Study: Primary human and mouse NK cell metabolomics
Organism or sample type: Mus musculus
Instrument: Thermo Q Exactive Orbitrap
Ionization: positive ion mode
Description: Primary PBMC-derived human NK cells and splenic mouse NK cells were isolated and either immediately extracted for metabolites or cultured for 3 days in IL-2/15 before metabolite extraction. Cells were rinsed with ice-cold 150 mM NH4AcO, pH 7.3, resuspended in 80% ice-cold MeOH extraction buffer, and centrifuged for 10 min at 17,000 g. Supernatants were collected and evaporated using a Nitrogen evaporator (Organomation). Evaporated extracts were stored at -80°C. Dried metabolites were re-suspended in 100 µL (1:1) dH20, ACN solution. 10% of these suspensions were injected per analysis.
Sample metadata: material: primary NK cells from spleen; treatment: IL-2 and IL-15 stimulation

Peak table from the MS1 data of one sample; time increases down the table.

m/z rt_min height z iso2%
122.097 4.08 1.9e5 - -
90.092 4.11 2.9e4 - -
118.087 4.20 3.3e4 - -
210.134 4.32 1.3e5 1 -
114.067 4.32 2.7e4 - -
188.201 4.36 3.4e4 1 -
220.118 4.41 2.1e4 - -
118.087 4.44 3.3e4 - -
138.091 4.49 4.2e4 - -
166.086 4.52 6.3e4 1 -
90.092 4.52 3.3e4 - -
135.102 4.57 6.0e4 - -
104.071 4.57 2.3e4 - -
115.123 4.57 2.2e4 - -
88.076 4.61 5.8e4 - -
79.022 4.69 5.1e4 - -
135.102 4.77 6.0e4 - -
79.022 4.81 5.5e4 - -
117.139 4.85 4.3e4 1 -
138.092 4.97 4.2e4 - -
81.045 4.97 3.0e4 - -
104.071 4.97 3.0e4 - -
79.022 5.05 4.5e4 - -
90.092 5.05 3.3e4 - -
132.102 5.09 1.2e5 1 -
204.123 5.13 1.8e5 1 -
133.134 5.17 1.7e4 - -
106.087 5.21 5.0e4 - -
88.076 5.25 4.8e4 - -
118.087 5.34 3.9e5 1 -
88.113 5.34 1.1e5 - -
102.128 5.34 7.7e4 1 -
138.091 5.41 4.6e4 - -
112.087 5.41 4.5e4 - -
90.092 5.45 3.5e4 - -
185.165 5.50 7.4e4 1 -
171.149 5.58 1.3e5 - -
209.201 5.58 5.2e4 1 -
130.159 5.58 4.3e4 1 -
90.092 5.58 3.3e4 - -
150.059 5.66 3.0e4 - -
138.091 5.70 4.1e4 - -
74.097 5.74 2.6e5 - -
88.113 5.74 1.3e5 - -
102.128 5.78 8.9e4 - -
135.102 5.78 6.0e4 - -
112.087 5.78 4.9e4 - -
130.050 5.82 1.8e5 - -
164.092 5.82 1.3e5 1 -
234.077 5.82 9.0e4 - -
88.076 5.82 4.6e4 - -
229.155 5.82 1.6e4 - -
122.097 5.86 1.7e5 1 -
189.087 5.86 2.4e4 - -
79.022 5.91 5.5e4 - -
257.153 5.91 4.9e4 - -
212.087 5.94 2.0e4 - -
166.108 5.99 3.2e4 - -
104.071 5.99 3.1e4 - -
74.097 6.15 2.5e5 - -
88.113 6.15 1.2e5 - -
212.106 6.15 1.9e4 - -
118.087 6.19 8.4e4 - -
139.050 6.19 7.1e4 1 -
90.092 6.23 3.3e4 - -
116.071 6.31 8.5e5 - -
102.128 6.31 8.1e4 - -
113.108 6.31 3.9e4 - -
138.091 6.39 4.7e4 - -
212.104 6.43 2.1e4 - -
231.134 6.43 2.0e4 - -
118.123 6.43 1.6e4 - -
116.071 6.47 1.4e6 1 1
79.022 6.47 5.7e4 - -
327.158 6.47 5.3e4 1 -
70.066 6.47 2.3e4 - -
90.092 6.51 3.1e4 - -
74.097 6.56 2.6e5 - -
115.123 6.56 2.9e4 1 -
122.097 6.59 1.9e5 - -
102.128 6.59 8.4e4 - -
114.092 6.59 3.5e4 - -
104.071 6.59 2.6e4 - -
88.113 6.63 1.2e5 - -
138.091 6.63 4.2e4 - -
155.154 6.67 1.3e5 1 -
146.118 6.67 3.1e4 - -
122.082 6.67 2.6e4 - -
90.092 6.71 2.9e4 - -
182.081 6.75 4.0e4 1 -
162.113 6.79 1.7e5 1 -
135.102 6.79 6.5e4 - -
88.113 6.83 1.3e5 - -
146.118 6.83 4.9e4 1 -
74.097 6.91 2.5e5 - -
135.102 7.03 6.2e4 - -
123.100 7.03 1.8e4 - -
149.024 7.11 2.9e4 - -
135.102 7.16 6.0e4 - -
79.022 7.16 5.5e4 - -
